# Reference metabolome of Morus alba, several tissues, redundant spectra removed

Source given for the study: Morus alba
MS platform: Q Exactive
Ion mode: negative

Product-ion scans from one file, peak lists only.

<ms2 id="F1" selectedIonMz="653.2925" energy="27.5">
<mz>59.0125 78.9578 89.0232 96.9683 121.0286 135.0450 152.9949 173.0448 191.0551 223.0003 223.1366 241.0115 255.2328 256.2365 280.9922 315.0491 337.0181 355.0304 391.2251 397.1332 429.1985 571.2888 572.2930 576.5529 593.2556</mz>
<height>31 486 11 123 15 13 437 15 15 20 11 278 639 40 14 82 12 37 46 11 11 999 111 11 15</height>
</ms2>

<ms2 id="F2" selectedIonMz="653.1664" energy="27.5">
<mz>59.0125 71.0125 101.0231 109.0284 121.0283 123.0441 135.0442 137.0237 149.0235 151.0392 152.0103 161.0240 161.0600 165.0548 177.0548 191.0558 193.0496 205.0502 233.0450 241.0501 253.0504 279.0661 280.0387 281.0454 293.0456 295.0610 322.0475 323.0558 331.0609 371.1140 373.0721 457.0883 475.1032 476.1053 483.1085 501.1176</mz>
<height>222 115 74 160 70 923 147 68 85 547 71 70 106 219 136 76 261 73 523 292 457 299 173 272 167 608 162 624 137 115 195 137 999 133 412 73</height>
</ms2>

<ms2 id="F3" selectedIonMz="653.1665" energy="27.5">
<mz>65.0383 69.9285 79.0540 91.0178 93.0334 109.0284 121.0287 123.0441 135.0080 135.0444 137.0235 151.0392 159.0443 161.0236 165.0546 187.0401 211.0392 225.0551 227.0708 229.0504 269.0811 273.0406 303.1027 345.0771 347.0916 348.0955 363.0883 391.0827 392.0858 413.1406 457.1289 483.1076 501.1194 502.1226 635.1578 653.1674</mz>
<height>66 90 46 43 66 368 48 719 85 63 999 355 84 62 52 92 143 92 191 90 47 290 82 59 291 48 46 561 72 60 58 67 882 148 95 250</height>
</ms2>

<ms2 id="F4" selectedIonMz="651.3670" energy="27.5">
<mz>57.0331 59.0125 69.0333 78.9577 94.9702 107.0497 121.0645 123.0440 123.0805 137.0964 139.1120 141.0157 149.0599 149.0955 151.1117 152.0838 155.1432 171.1018 199.1334 200.9886 201.1128 245.1902 247.1690 271.1707 286.9867 289.1810 290.1855 291.2001 307.1915 308.1942 314.3718 325.2029 327.8578 595.1823</mz>
<height>23 105 13 17 13 15 29 40 74 17 39 21 14 20 31 15 16 29 166 13 20 94 21 30 13 722 69 14 999 96 13 17 16 17</height>
</ms2>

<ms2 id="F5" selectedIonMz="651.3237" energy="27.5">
<mz>59.0125 69.0332 71.0126 73.0282 85.0283 87.0074 89.0231 93.0333 95.0125 97.0283 99.0077 99.0440 101.0233 109.0283 111.0439 113.0233 119.0336 121.1011 125.0235 135.0443 161.0445 171.1019 179.1074 191.0555 197.1182 211.1332 229.1441 291.1965 327.2175 328.2215 369.2263 399.2369 429.2505 471.2581 489.2702 651.3223</mz>
<height>364 44 414 99 210 46 187 47 49 49 43 105 173 42 44 226 52 42 116 61 51 407 57 93 59 175 175 50 950 92 44 66 86 130 163 999</height>
</ms2>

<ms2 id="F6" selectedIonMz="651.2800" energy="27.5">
<mz>59.0124 71.0124 108.0205 109.0283 121.0286 133.0288 135.0441 147.0437 149.0235 149.0597 161.0235 161.0600 171.1019 175.0397 179.0340 187.0394 191.0553 199.1332 241.0501 242.0582 243.0654 253.0860 254.0943 255.0645 269.0815 271.0976 297.0776 309.2081 315.0877 327.2176 343.2133 359.0897 453.2301 471.2394 485.2549 607.2884</mz>
<height>172 107 152 717 319 200 999 156 521 385 344 326 238 198 374 259 139 113 136 397 132 142 114 161 136 500 347 248 140 339 171 185 120 224 179 298</height>
</ms2>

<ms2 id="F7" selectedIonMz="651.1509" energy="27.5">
<mz>59.0125 65.0383 71.0124 89.0232 93.0334 108.0206 109.0284 113.0236 114.9331 121.0283 123.0079 123.0443 135.0076 135.0445 137.0234 151.0027 151.0391 153.0184 163.0386 191.0547 227.0358 317.0819 333.0766 361.0712 361.1086 427.1204 437.1022 455.1125 469.1290 499.1031 513.1198 514.1227 579.1641 589.1493 607.1614 651.1499</mz>
<height>155 31 73 41 118 34 145 31 45 38 36 89 46 86 999 117 62 57 34 96 35 80 33 57 58 34 45 38 74 57 243 37 36 45 80 138</height>
</ms2>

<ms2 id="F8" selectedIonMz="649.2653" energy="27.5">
<mz>59.0124 71.0126 108.0204 109.0285 115.0026 119.0492 121.0283 122.0363 123.0439 124.0151 133.0286 135.0441 146.0362 147.0441 148.0522 149.0596 161.0600 177.0545 179.0339 191.0545 213.0554 241.0508 242.0582 243.0650 255.0661 267.0664 268.0735 269.0822 270.0896 271.0977 272.1017 314.0797 315.0857 325.1082 561.2847 649.2671</mz>
<height>43 75 124 265 94 23 45 42 52 31 75 78 40 96 95 85 138 21 26 28 28 60 440 68 32 24 131 209 64 999 85 90 64 36 28 160</height>
</ms2>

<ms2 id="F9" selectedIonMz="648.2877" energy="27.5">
<mz>59.0125 70.9206 71.0126 78.9578 79.9562 85.0284 87.0072 89.0233 96.9589 96.9682 97.9585 98.0236 98.9547 98.9630 99.0078 99.0189 99.0260 99.0441 101.0234 113.0235 173.0449 179.0549 191.0559 549.2555</mz>
<height>31 22 28 101 15 11 12 26 808 141 15 999 63 16 15 35 17 22 23 14 10 15 40 19</height>
</ms2>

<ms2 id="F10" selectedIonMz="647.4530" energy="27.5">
<mz>59.0126 85.0288 93.0334 109.0284 111.0440 121.1019 124.9099 125.0965 135.0442 136.0475 137.0964 147.0447 159.0443 161.0237 171.1019 173.0453 174.0481 179.0341 185.1181 191.0554 192.0587 193.0604 225.0558 260.7818 291.1969 292.0685 305.2120 309.0942 311.2246 323.2228 353.0877 355.0909 399.2151 423.2173 559.2673 560.2772</mz>
<height>66 48 146 167 42 60 37 92 382 121 109 38 143 238 157 124 72 130 92 903 150 131 103 39 465 38 171 38 65 999 112 49 41 39 259 55</height>
</ms2>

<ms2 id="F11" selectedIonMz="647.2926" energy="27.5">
<mz>57.0333 58.0046 59.0125 71.0126 72.9918 73.0281 78.9579 83.0126 85.0281 87.0075 89.0232 93.0335 95.0126 96.9588 99.0076 101.0233 109.0285 113.0234 119.0340 122.0597 125.0235 135.0436 137.0233 143.0340 161.0447 173.0452 179.0560 191.0553 399.2397 492.1769 543.2809 543.3585 544.2849 561.2911 562.2946 603.3024</mz>
<height>34 26 999 561 38 85 33 54 198 49 320 40 51 137 38 255 37 337 162 30 40 64 48 48 77 52 77 158 30 30 342 26 42 406 62 37</height>
</ms2>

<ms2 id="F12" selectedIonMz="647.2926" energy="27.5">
<mz>57.0333 58.0046 59.0125 71.0126 72.9918 73.0281 78.9579 83.0126 85.0281 87.0075 89.0232 93.0335 95.0126 96.9588 99.0076 101.0233 109.0285 113.0234 119.0340 122.0597 125.0235 135.0436 137.0233 143.0340 161.0447 173.0452 179.0560 191.0553 399.2397 492.1769 543.2809 543.3585 544.2849 561.2911 562.2946 603.3024</mz>
<height>34 26 999 561 38 85 33 54 198 49 320 40 51 137 38 255 37 337 162 30 40 64 48 48 77 52 77 158 30 30 342 26 42 406 62 37</height>
</ms2>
